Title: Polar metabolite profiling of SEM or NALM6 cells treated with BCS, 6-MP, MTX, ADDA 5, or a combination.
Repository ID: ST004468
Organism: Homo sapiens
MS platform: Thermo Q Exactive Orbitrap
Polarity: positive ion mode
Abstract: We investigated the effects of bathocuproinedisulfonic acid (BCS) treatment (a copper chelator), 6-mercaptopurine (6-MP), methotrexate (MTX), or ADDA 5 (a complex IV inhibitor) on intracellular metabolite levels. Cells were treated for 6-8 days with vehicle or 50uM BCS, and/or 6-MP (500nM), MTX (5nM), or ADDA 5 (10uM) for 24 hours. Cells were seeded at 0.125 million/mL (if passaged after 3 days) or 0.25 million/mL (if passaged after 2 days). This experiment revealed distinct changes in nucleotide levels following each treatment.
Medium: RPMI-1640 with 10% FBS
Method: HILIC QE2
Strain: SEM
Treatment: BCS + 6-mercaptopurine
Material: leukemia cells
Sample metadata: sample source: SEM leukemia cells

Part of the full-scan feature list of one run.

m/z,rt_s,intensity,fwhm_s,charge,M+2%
295.054,430,2.2e5,15,-,-
230.186,431,1.1e6,9,-,-
461.358,431,1.6e5,15,-,-
146.081,433,2.4e5,28,-,-
273.071,434,1.3e6,13,1,-
245.076,434,1.3e6,12,1,-
100.112,434,1.2e6,13,-,-
271.092,434,1.2e6,13,1,-
109.040,434,1.2e6,12,-,-
77.091,434,1.1e6,12,-,-
289.102,434,9.8e5,12,-,-
358.124,434,9.7e5,12,1,-
282.083,434,9.7e5,12,-,-
103.039,434,8.3e5,16,-,-
118.075,434,7.9e5,13,-,-
117.068,434,6.9e5,13,-,-
305.097,434,5.8e5,13,-,-
347.108,434,4.9e5,13,-,-
72.081,434,4.9e5,19,-,-
242.113,434,4.9e5,15,-,-
195.077,434,4.9e5,13,-,-
160.133,434,4.1e5,22,-,-
205.118,434,4.1e5,16,-,-
227.066,434,4.1e5,12,-,-
297.069,434,4.1e5,12,-,-
361.124,434,4.0e5,12,-,-
167.039,434,3.9e5,13,-,-
286.103,434,3.7e5,16,-,-
359.108,434,3.5e5,16,-,-
328.077,434,3.2e5,9,-,-
116.077,434,2.9e5,12,-,-
319.113,434,2.8e5,15,-,-
317.097,434,2.8e5,13,-,-
186.040,434,2.8e5,10,-,-
85.028,434,2.5e5,25,-,-
261.144,434,2.5e5,12,-,-
241.082,434,2.2e5,16,-,-
205.191,434,2.2e5,12,-,-
341.097,434,2.1e5,12,-,-
409.085,434,2.1e5,13,-,-
88.112,434,2.0e5,12,-,-
125.035,434,1.9e5,7,-,-
253.082,434,1.6e5,10,-,-
296.087,434,1.6e5,9,-,-
316.113,434,1.4e5,12,-,-
387.103,436,1.3e6,12,1,-
125.091,436,1.3e6,9,-,-
452.075,436,7.2e5,12,1,-
379.046,436,6.5e5,12,-,-
124.063,436,5.7e5,13,-,-
344.108,436,4.4e5,10,-,-
525.147,436,3.4e5,10,-,-
415.081,436,2.6e5,13,-,-
417.113,436,2.1e5,10,-,-
386.119,436,1.7e5,7,-,-
315.118,436,1.5e5,15,-,-
367.005,437,2.2e5,10,-,-
116.075,439,1.1e6,15,-,-
116.074,439,7.8e5,15,-,-
124.082,439,6.9e5,7,-,-
194.048,439,5.3e5,13,-,-
303.082,440,1.7e6,10,-,-
306.081,440,1.1e6,9,-,-
433.108,440,1.0e6,10,-,-
538.005,440,9.4e5,6,1,-
414.005,440,9.1e5,7,-,-
454.055,440,6.3e5,10,-,-
258.080,440,6.1e5,12,-,-
415.097,440,4.5e5,12,-,-
399.103,440,4.4e5,12,-,-
377.118,440,3.7e5,12,-,-
371.054,440,2.6e5,9,-,-
318.081,440,2.6e5,7,-,-
391.097,440,1.7e5,12,-,-
125.071,442,1.8e6,6,-,-
136.087,442,1.5e6,7,-,-
322.076,442,1.4e6,7,1,-
154.097,442,1.4e6,6,-,-
141.066,442,1.3e6,6,-,-
126.066,442,1.2e6,9,-,-
173.056,442,1.2e6,7,-,-
231.097,442,1.2e6,6,-,-
261.108,442,1.2e6,6,-,-
202.071,442,1.1e6,13,-,-
217.082,442,1.1e6,13,-,-
143.082,442,1.1e6,6,-,-
121.081,442,1.1e6,16,-,-
155.093,442,1.0e6,10,-,-
204.087,442,1.0e6,6,-,-
155.082,442,1.0e6,6,-,-
221.113,442,1.0e6,6,-,-
201.087,442,1.0e6,12,-,-
249.108,442,9.7e5,6,-,-
174.040,442,9.4e5,7,-,-
184.060,442,9.4e5,12,-,-
156.077,442,9.3e5,6,-,-
174.076,442,9.3e5,6,-,-
131.082,442,9.3e5,6,-,-
138.066,442,9.0e5,10,-,-
149.071,442,8.5e5,6,-,-
84.044,442,8.4e5,12,-,-
161.092,442,8.3e5,6,-,-
155.045,442,8.3e5,7,-,-
169.108,442,8.3e5,9,-,-
384.152,442,7.9e5,6,-,-
170.092,442,7.7e5,6,-,-
123.055,442,7.6e5,6,-,-
152.082,442,7.5e5,6,-,-
277.103,442,7.5e5,7,-,-
241.154,442,7.5e5,15,-,-
150.103,442,7.2e5,6,-,-
213.087,442,7.2e5,12,-,-
294.082,442,7.0e5,6,-,-
173.092,442,7.0e5,6,-,-
129.066,442,7.0e5,6,-,-
181.108,442,6.6e5,9,-,-
184.108,442,6.2e5,6,-,-
193.108,442,6.2e5,7,-,-
272.076,442,6.2e5,12,-,-
137.071,442,6.2e5,7,-,-
127.087,442,6.1e5,10,-,-
319.065,442,6.1e5,7,-,-
190.108,442,6.0e5,15,-,-
248.076,442,6.0e5,7,-,-
258.060,442,5.9e5,12,-,-
197.103,442,5.9e5,10,-,-
175.071,442,5.9e5,7,-,-
243.097,442,5.8e5,13,-,-
111.055,442,5.6e5,10,-,-
183.088,442,5.4e5,10,-,-
259.092,442,5.4e5,13,-,-
418.961,442,5.2e5,10,-,-
169.061,442,5.1e5,6,-,-
228.196,442,5.1e5,7,-,-
168.113,442,5.1e5,7,-,-
211.071,442,5.1e5,6,-,-
124.051,442,5.0e5,6,-,-
176.092,442,5.0e5,12,-,-
141.077,442,5.0e5,10,-,-
159.076,442,4.9e5,7,-,-
134.071,442,4.9e5,6,-,-
165.077,442,4.9e5,10,-,-
186.076,442,4.8e5,7,-,-
175.098,442,4.8e5,6,-,-
199.071,442,4.7e5,13,-,-
144.982,442,4.7e5,7,-,-
215.103,442,4.7e5,7,-,-
183.077,442,4.7e5,7,-,-
129.102,442,4.5e5,6,-,-
138.055,442,4.5e5,6,-,-
142.050,442,4.4e5,12,-,-
157.097,442,4.3e5,9,-,-
194.104,442,4.3e5,9,-,-
246.061,442,4.3e5,6,-,-
123.067,442,4.2e5,6,-,-
116.065,442,4.1e5,22,-,-
200.103,442,4.1e5,7,-,-
156.066,442,4.1e5,6,-,-
208.119,442,4.0e5,9,-,-
144.066,442,4.0e5,6,-,-
209.103,442,3.9e5,10,-,-
116.076,442,3.9e5,18,-,-
164.082,442,3.9e5,7,-,-
225.087,442,3.9e5,9,-,-
168.011,442,3.9e5,15,-,-
814.933,442,3.8e5,13,-,-
316.066,442,3.8e5,6,-,-
186.087,442,3.8e5,6,-,-
228.050,442,3.7e5,7,-,-
220.119,442,3.7e5,9,-,-
215.066,442,3.7e5,12,-,-
195.124,442,3.6e5,7,-,-
119.090,442,3.6e5,12,-,-
177.113,442,3.5e5,9,-,-
196.061,442,3.5e5,6,-,-
172.060,442,3.5e5,9,-,-
180.077,442,3.4e5,6,-,-
150.066,442,3.4e5,9,-,-
164.093,442,3.3e5,18,-,-
156.029,442,3.3e5,6,-,-
217.119,442,3.3e5,6,-,-
159.113,442,3.2e5,10,-,-
195.088,442,3.1e5,6,-,-
198.087,442,3.1e5,9,-,-
233.113,442,3.1e5,7,-,-
165.066,442,3.0e5,13,-,-
329.097,442,2.8e5,13,-,-
172.108,442,2.8e5,18,-,-
236.114,442,2.7e5,7,-,-
116.064,442,2.7e5,19,-,-
228.098,442,2.6e5,7,-,-
155.010,442,2.6e5,6,-,-
248.113,442,2.6e5,15,-,-
233.077,442,2.6e5,10,-,-
135.066,442,2.6e5,10,-,-
331.113,442,2.6e5,16,-,-
239.149,442,2.5e5,13,-,-
343.113,442,2.5e5,13,-,-
224.114,442,2.4e5,7,-,-
154.061,442,2.4e5,15,-,-
204.124,442,2.4e5,21,-,-
460.203,442,2.3e5,15,-,-
289.055,442,2.2e5,12,-,-
156.113,442,2.1e5,18,-,-
244.093,442,2.1e5,10,-,-
199.119,442,2.1e5,13,-,-
123.092,442,2.1e5,12,-,-
291.082,442,2.0e5,12,-,-
140.118,442,2.0e5,19,-,-
227.103,442,1.9e5,13,-,-
255.043,442,1.9e5,7,-,-
127.098,442,1.8e5,21,-,-
210.135,442,1.8e5,16,-,-
182.104,442,1.8e5,13,-,-
210.098,442,1.7e5,18,-,-
177.066,442,1.7e5,16,-,-
169.072,442,1.7e5,10,-,-
135.080,442,1.6e5,16,-,-
177.077,442,1.6e5,22,-,-
130.086,442,1.5e5,36,-,-
238.130,442,1.5e5,13,-,-
153.113,443,1.7e6,7,-,-
99.079,443,1.4e6,6,-,-
167.093,443,1.4e6,12,-,-
119.082,443,1.3e6,10,-,-
113.071,443,1.0e6,9,-,-
130.098,443,9.1e5,9,-,-
115.087,443,8.0e5,10,-,-
165.113,443,7.7e5,12,-,-
128.082,443,7.6e5,7,-,-
139.098,443,7.6e5,9,-,-
138.103,443,7.3e5,13,-,-
144.077,443,5.4e5,12,-,-
158.092,443,5.1e5,9,-,-
192.124,443,4.9e5,13,-,-
114.103,443,3.2e5,12,-,-
183.124,443,3.1e5,10,-,-
194.140,443,2.9e5,15,-,-
180.124,443,2.2e5,22,-,-
155.129,443,2.2e5,12,-,-
219.135,443,2.1e5,22,-,-
149.082,445,1.8e6,7,-,-
97.076,445,1.7e6,6,-,-
99.075,445,1.6e6,10,-,-
99.055,445,1.5e6,6,-,-
163.098,445,1.3e6,28,-,-
125.084,445,1.2e6,18,-,-
86.079,445,1.1e6,10,-,-
153.077,445,1.1e6,7,-,-
100.063,445,1.1e6,9,-,-
85.040,445,1.1e6,9,-,-
87.055,445,1.0e6,9,-,-
111.067,445,9.8e5,9,-,-
114.066,445,7.5e5,9,-,-
112.051,445,6.4e5,7,-,-
75.055,445,6.2e5,9,-,-
135.102,445,6.2e5,9,-,-
74.060,445,5.6e5,10,-,-
89.071,445,4.9e5,10,-,-
95.060,445,4.4e5,9,-,-
109.076,445,4.3e5,7,-,-
98.048,445,3.5e5,10,-,-
84.056,445,3.5e5,10,-,-
97.064,445,3.4e5,12,-,-
167.129,445,3.3e5,19,-,-
96.068,445,2.9e5,6,-,-
98.075,445,2.7e5,7,-,-
107.060,445,2.5e5,10,-,-
82.053,445,2.3e5,10,-,-
100.039,445,2.2e5,15,-,-
121.064,445,2.2e5,10,-,-
133.080,445,1.7e5,16,-,-
88.076,446,9.8e5,9,-,-
117.066,446,9.3e5,10,-,-
102.066,446,8.1e5,13,-,-
73.076,446,6.5e5,10,-,-
86.060,446,3.8e5,13,-,-
98.068,446,1.9e5,9,-,-
165.055,448,1.6e6,18,-,-
192.087,448,1.5e6,7,-,-
187.071,448,1.4e6,7,-,-
382.134,448,1.1e6,6,-,-
188.101,448,8.5e5,6,-,-
208.045,448,8.2e5,6,-,-
113.035,448,5.9e5,4,-,-
384.152,448,5.9e5,6,-,-
74.096,448,5.8e5,19,-,-
148.060,448,4.5e5,15,-,-
164.055,448,2.9e5,10,-,-
149.045,448,2.1e5,13,-,-
190.071,448,2.1e5,6,-,-
173.045,448,2.0e5,16,-,-
444.150,449,7.2e5,13,-,-
379.107,449,3.9e5,18,-,-
381.044,449,1.8e5,9,-,-
455.180,449,1.7e5,9,-,-
554.107,449,1.6e5,22,-,-
247.070,449,1.5e5,18,-,-
217.082,456,1.8e6,21,-,-
292.102,456,1.5e6,25,-,-
127.076,456,1.3e6,12,-,-
123.044,456,1.3e6,12,-,-
430.091,456,1.2e6,22,1,-
153.066,456,1.1e6,12,-,-
227.055,456,1.1e6,13,-,-
303.082,456,1.0e6,15,1,-
156.074,456,1.0e6,12,-,-
454.177,456,9.0e5,13,-,-
119.049,456,8.4e5,12,-,-
184.061,456,8.1e5,13,-,-
197.045,456,7.5e5,12,-,-
147.044,456,5.7e5,13,-,-
212.103,456,4.2e5,13,-,-
209.044,456,4.2e5,13,-,-
144.096,456,3.2e5,13,-,-
118.065,456,3.1e5,13,-,-
183.029,456,3.0e5,15,-,-
155.034,456,2.7e5,15,-,-
141.018,456,2.5e5,12,-,-
113.023,456,2.5e5,16,-,-
409.117,456,2.4e5,7,-,-
428.093,456,2.1e5,12,-,-
333.129,456,1.9e5,7,-,-
279.071,456,1.9e5,15,-,-
390.120,456,1.9e5,21,-,-
289.073,456,1.8e5,18,-,-
185.045,456,1.7e5,15,-,-
115.039,458,1.4e6,13,-,-
124.083,459,4.1e5,9,-,-
142.098,459,4.1e5,15,-,-
128.118,461,1.3e6,4,-,-
145.100,462,1.6e6,6,-,-
258.061,462,6.3e5,24,-,-
97.063,462,3.7e5,44,-,-
286.055,462,2.5e5,25,-,-
293.106,462,2.2e5,24,-,-
191.103,464,1.7e6,15,-,-
100.112,464,7.7e5,12,-,-
150.076,464,4.5e5,10,-,-
201.051,464,4.3e5,21,-,-
70.065,464,4.0e5,13,-,-
148.097,464,3.3e5,7,-,-
124.100,464,3.3e5,12,-,-
103.039,464,3.0e5,18,-,-
218.085,464,1.7e5,19,-,-
160.133,464,1.6e5,10,-,-
104.071,465,1.3e6,13,-,-
88.076,465,1.0e6,10,-,-
103.087,465,9.7e5,13,-,-
164.055,465,8.5e5,10,-,-
84.044,465,6.8e5,10,-,-
85.028,465,1.6e5,16,-,-
128.118,467,1.6e6,6,-,-
81.045,467,1.6e6,4,-,-
110.071,467,1.3e6,6,-,-
149.082,467,9.0e5,16,-,-
119.082,467,7.3e5,15,-,-
139.074,467,6.6e5,12,-,-
257.027,468,1.5e5,12,-,-
174.040,470,1.7e6,25,-,-
304.066,470,1.6e6,16,1,-
307.066,470,1.5e6,16,1,-
318.079,470,1.4e6,12,-,-
222.097,470,1.3e6,28,1,-
147.029,470,1.2e6,22,-,-
260.076,470,1.1e6,12,-,-
220.082,470,9.0e5,34,-,-
125.082,470,8.8e5,10,-,-
296.097,470,7.7e5,16,-,-
289.055,470,7.4e5,12,-,-
287.087,470,7.1e5,65,-,-
89.035,470,6.2e5,12,-,-
162.040,470,5.5e5,28,-,-
242.066,470,5.4e5,16,-,-
252.108,470,5.3e5,30,-,-
290.087,470,5.1e5,21,-,-
126.055,470,4.3e5,19,-,-
190.071,470,3.9e5,28,-,-
261.060,470,3.8e5,24,-,-
246.001,470,2.3e5,28,-,-
231.061,470,2.0e5,13,-,-
124.099,470,1.6e5,10,-,-
163.133,470,1.6e5,47,-,-
135.081,470,1.5e5,32,-,-
144.066,471,9.6e5,27,-,-
327.103,471,4.5e5,16,-,-
400.098,471,4.1e5,10,-,-
329.048,471,3.1e5,12,-,-
277.089,471,2.5e5,13,-,-
194.066,471,2.4e5,16,-,-
341.098,471,2.1e5,21,-,-
304.102,471,2.0e5,46,-,-
143.034,471,2.0e5,25,-,-
415.156,471,1.6e5,10,-,-
243.050,471,1.5e5,13,-,-
167.034,471,1.5e5,6,-,-
230.113,474,1.8e6,16,1,-
359.108,474,9.5e5,18,-,-
262.092,474,8.8e5,21,-,-
246.061,474,7.2e5,22,-,-
